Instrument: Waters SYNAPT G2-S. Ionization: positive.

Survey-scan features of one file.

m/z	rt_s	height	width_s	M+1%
150.112	924	2.4e2	2	-
158.015	924	2.0e2	1	-
345.279	924	2.8e2	1	-
732.116	925	2.4e2	1	-
492.281	925	3.2e2	3	-
244.643	925	2.2e2	5	-
492.272	926	2.5e2	2	-
124.040	926	2.5e2	1	-
292.141	926	2.4e2	1	-
274.178	926	3.2e2	1	-
298.107	926	2.2e2	2	-
710.124	926	2.0e2	2	-
171.149	927	3.8e2	3	-
170.127	927	3.7e2	1	-
690.155	927	3.3e2	2	-
689.163	928	3.1e2	2	-
448.257	928	2.3e2	1	-
690.152	928	3.1e2	2	-
158.012	929	3.0e2	2	-
136.061	929	2.1e2	2	-
171.112	929	3.0e2	2	-
194.117	929	2.6e2	2	-
104.071	930	2.9e2	1	-
726.098	930	2.1e2	4	-
274.182	930	3.3e2	1	-
448.247	930	2.4e2	5	-
170.128	930	3.4e2	1	-
59.061	930	2.1e2	4	-
149.023	930	2.0e2	5	-
345.280	930	3.3e2	3	-
491.273	931	3.3e2	3	-
111.092	931	3.1e2	6	-
448.255	931	3.1e2	2	-
503.282	932	2.6e2	3	-
359.165	933	2.4e2	1	-
175.626	933	3.7e2	1	-
136.061	933	2.9e2	3	-
345.285	934	3.1e2	1	-
514.289	934	2.5e2	3	-
205.165	934	3.3e2	1	-
171.113	935	2.9e2	2	-
513.309	935	2.2e2	3	-
345.281	935	3.8e2	1	-
331.712	936	2.1e2	2	-
125.108	936	2.1e2	1	-
170.129	936	4.2e2	1	-
268.101	936	2.0e2	2	-
140.002	936	4.0e2	1	-
274.182	937	3.7e2	1	-
710.139	937	2.4e2	3	-
136.062	937	2.1e2	4	-
279.094	937	2.4e2	3	-
194.117	937	2.2e2	2	-
205.663	938	3.2e2	2	-
171.152	938	3.1e2	1	-
710.128	938	3.1e2	1	-
331.713	939	2.7e2	2	-
111.091	939	2.9e2	1	-
492.279	939	2.7e2	3	-
514.295	940	1.9e2	1	-
279.091	940	2.1e2	2	-
325.213	941	2.0e2	1	-
689.164	941	2.5e2	2	-
421.232	941	2.3e2	2	-
634.314	941	2.5e2	1	49
448.253	941	2.8e2	5	-
447.269	941	2.6e2	3	-
492.282	942	3.6e2	3	-
345.283	942	3.6e2	2	-
111.093	942	2.8e2	1	-
308.709	942	2.3e2	1	-
158.013	943	2.0e2	4	-
274.180	943	2.8e2	3	-
170.130	943	3.3e2	1	-
150.113	943	2.4e2	2	-
194.117	943	1.9e2	4	-
205.163	943	3.6e2	4	-
710.136	943	2.9e2	1	-
690.159	943	2.4e2	1	-
477.259	944	2.8e2	1	-
147.012	944	3.5e2	3	-
244.642	944	3.1e2	2	-
514.293	944	2.3e2	3	-
205.663	946	2.1e2	3	-
279.092	946	2.1e2	3	-
156.076	946	2.2e2	1	-
158.996	947	3.5e2	2	-
140.001	948	3.3e2	7	-
345.280	948	2.6e2	2	28
158.998	948	3.7e2	3	-
447.242	949	2.2e2	1	-
104.071	949	2.1e2	1	-
205.161	950	2.7e2	2	-
158.013	950	2.2e2	1	-
147.011	950	2.1e2	4	-
170.129	950	2.0e2	1	-
171.150	950	3.1e2	1	-
448.251	952	3.4e2	1	-
175.626	952	3.2e2	2	-
205.162	953	3.5e2	1	-
